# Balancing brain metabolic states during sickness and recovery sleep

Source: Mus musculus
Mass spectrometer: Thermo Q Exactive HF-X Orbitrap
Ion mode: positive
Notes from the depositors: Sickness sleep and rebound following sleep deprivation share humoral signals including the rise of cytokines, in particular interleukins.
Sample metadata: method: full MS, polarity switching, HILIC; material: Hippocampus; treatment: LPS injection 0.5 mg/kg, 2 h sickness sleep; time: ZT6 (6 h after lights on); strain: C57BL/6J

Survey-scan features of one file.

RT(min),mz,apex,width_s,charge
9.57,813.1490,3.7e5,6,-
9.57,420.1624,3.6e5,9,-
9.57,117.0909,2.7e5,29,-
9.57,227.0660,2.5e5,7,-
9.59,122.0811,3.1e6,6,-
9.59,113.0709,9.8e5,8,-
9.59,342.0692,8.6e5,8,-
9.59,345.0714,6.6e5,16,-
9.59,511.0961,6.4e5,8,-
9.59,234.0769,6.3e5,26,-
9.59,360.1496,5.3e5,15,-
9.59,501.0063,5.0e5,9,-
9.59,671.0604,4.5e5,7,-
9.59,127.0753,3.9e5,94,-
9.59,360.0603,3.9e5,9,-
9.59,293.0977,3.0e5,9,-
9.59,129.1103,2.7e5,72,-
9.59,508.1086,2.4e5,9,-
9.60,132.1019,2.2e6,58,1
9.60,336.1397,1.7e6,8,1
9.60,102.1277,1.4e6,95,-
9.60,210.1336,9.0e5,154,-
9.60,212.0698,5.7e5,36,-
9.60,358.1219,2.5e5,7,-
9.62,218.1134,9.1e5,9,-
9.62,215.0942,3.7e5,46,-
9.62,241.1207,2.8e5,9,-
9.64,156.0798,5.9e5,12,-
9.64,495.0405,2.5e5,4,-
9.66,582.0602,9.5e5,8,-
9.66,157.0738,6.0e5,10,-
9.66,184.0930,5.4e5,9,-
9.66,130.0863,3.2e5,83,-
9.66,452.2170,2.8e5,9,-
9.68,223.1189,4.8e6,8,1
9.68,121.0684,3.7e6,7,-
9.68,224.1028,2.1e6,9,1
9.68,171.0053,1.9e6,8,-
9.68,188.0318,1.2e6,8,-
9.68,242.1265,1.0e6,8,-
9.68,260.0527,9.2e5,8,-
9.68,95.0604,6.8e5,12,-
9.68,263.1113,4.3e5,7,-
9.68,179.1292,4.2e5,7,-
9.68,248.9824,3.8e5,6,-
9.68,192.9873,3.0e5,8,-
9.68,176.0665,2.9e5,7,-
9.68,112.0869,2.4e5,20,-
9.70,191.0662,1.3e6,9,-
9.70,112.5551,1.3e6,8,-
9.70,848.2105,5.1e5,7,1
9.70,270.1003,4.9e5,10,-
9.70,93.0447,4.8e5,9,-
9.70,255.0643,2.9e5,10,-
9.70,238.0921,2.5e5,6,-
9.72,608.0883,5.5e6,8,1
9.72,124.0968,1.7e6,96,-
9.72,262.1031,1.2e6,10,-
9.72,630.0702,6.9e5,9,1
9.72,214.0990,6.4e5,72,-
9.72,625.1149,6.2e5,8,-
9.72,241.1353,5.4e5,9,-
9.72,96.0443,4.5e5,10,-
9.72,241.0983,3.9e5,10,-
9.72,121.5701,3.7e5,9,-
9.72,771.1146,3.2e5,4,-
9.72,426.9907,2.7e5,9,-
9.74,277.1392,2.9e6,9,1
9.74,204.0867,2.7e6,9,1
9.74,138.0550,2.4e6,9,1
9.74,186.0759,1.6e6,9,1
9.74,144.0655,1.2e6,10,-
9.74,819.1239,5.4e5,7,1
9.74,405.0091,5.3e5,8,-
9.74,126.0550,5.1e5,12,-
9.74,156.0606,4.0e5,12,-
9.74,156.0728,3.9e5,9,-
9.74,616.0448,3.2e5,7,-
9.75,249.0452,3.8e6,9,1
9.75,135.1015,3.0e6,9,-
9.75,423.0785,2.6e6,7,-
9.75,290.0201,1.3e6,8,-
9.75,88.1120,1.2e6,122,-
9.75,234.0250,6.9e5,7,-
9.75,213.0400,4.5e5,8,-
9.75,216.0143,3.4e5,7,-
9.75,483.0451,3.4e5,4,-
9.75,245.0381,2.7e5,12,-
9.77,194.0846,5.5e6,13,-
9.77,122.0811,3.2e6,11,-
9.77,423.1304,9.3e5,7,-
9.77,239.0315,5.3e5,8,-
9.77,304.2480,3.1e5,84,-
9.79,639.0719,2.3e6,7,1
9.79,384.1497,1.3e6,8,1
9.79,324.0588,1.2e6,9,-
9.79,215.1025,1.2e6,8,-
9.79,112.0505,9.0e5,10,-
9.79,241.0488,7.4e5,8,-
9.79,282.1181,6.9e5,10,-
